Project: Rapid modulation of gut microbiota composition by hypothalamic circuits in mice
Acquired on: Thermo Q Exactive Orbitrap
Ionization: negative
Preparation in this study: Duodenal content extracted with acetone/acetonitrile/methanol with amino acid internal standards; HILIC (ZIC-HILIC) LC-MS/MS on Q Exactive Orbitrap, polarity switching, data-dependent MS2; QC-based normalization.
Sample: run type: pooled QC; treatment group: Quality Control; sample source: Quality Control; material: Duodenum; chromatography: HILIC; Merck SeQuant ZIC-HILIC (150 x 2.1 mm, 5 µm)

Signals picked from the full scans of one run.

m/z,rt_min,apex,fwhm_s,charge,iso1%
90.993,0.18,4.9e4,48,-,-
134.896,0.24,6.1e5,39,-,-
158.992,0.24,2.7e4,36,-,-
154.882,0.35,2.6e4,20,-,-
155.995,0.35,2.4e4,26,-,-
112.983,0.40,4.8e4,23,-,-
155.011,0.40,2.7e4,36,-,-
213.938,0.40,2.2e4,20,-,-
128.995,0.40,2.0e4,23,-,-
132.993,0.46,6.7e5,43,-,-
90.981,0.46,1.3e5,33,-,-
140.987,0.46,5.1e4,29,-,-
162.895,0.46,4.8e4,43,-,-
195.977,0.46,2.5e4,19,-,-
189.042,0.46,2.0e4,36,-,-
183.001,0.51,1.0e5,13,-,-
229.010,0.51,7.4e4,29,-,-
109.017,0.51,2.8e4,23,-,-
91.019,0.51,2.4e4,29,-,-
186.043,0.51,2.2e4,19,-,-
185.057,0.51,2.0e4,23,-,-
419.011,0.51,1.9e4,23,-,-
182.983,0.57,3.3e5,33,-,-
92.976,0.57,5.8e4,36,-,-
119.026,0.57,1.6e4,23,-,-
183.005,0.62,1.1e5,26,-,-
98.908,0.62,2.0e4,19,-,-
129.937,0.62,1.9e4,23,-,-
91.015,0.68,5.8e4,29,-,-
84.944,0.68,4.1e4,36,-,-
183.018,0.68,2.7e4,36,-,-
112.042,0.68,2.4e4,33,-,-
103.041,0.68,2.4e4,33,-,-
99.010,0.73,2.0e4,36,-,-
405.195,0.78,2.7e5,10,-,-
182.925,0.78,5.5e4,13,-,-
565.285,0.84,3.0e5,13,-,-
279.233,0.89,6.9e5,30,-,-
389.201,0.89,4.9e5,13,-,-
361.202,0.89,3.8e5,10,-,-
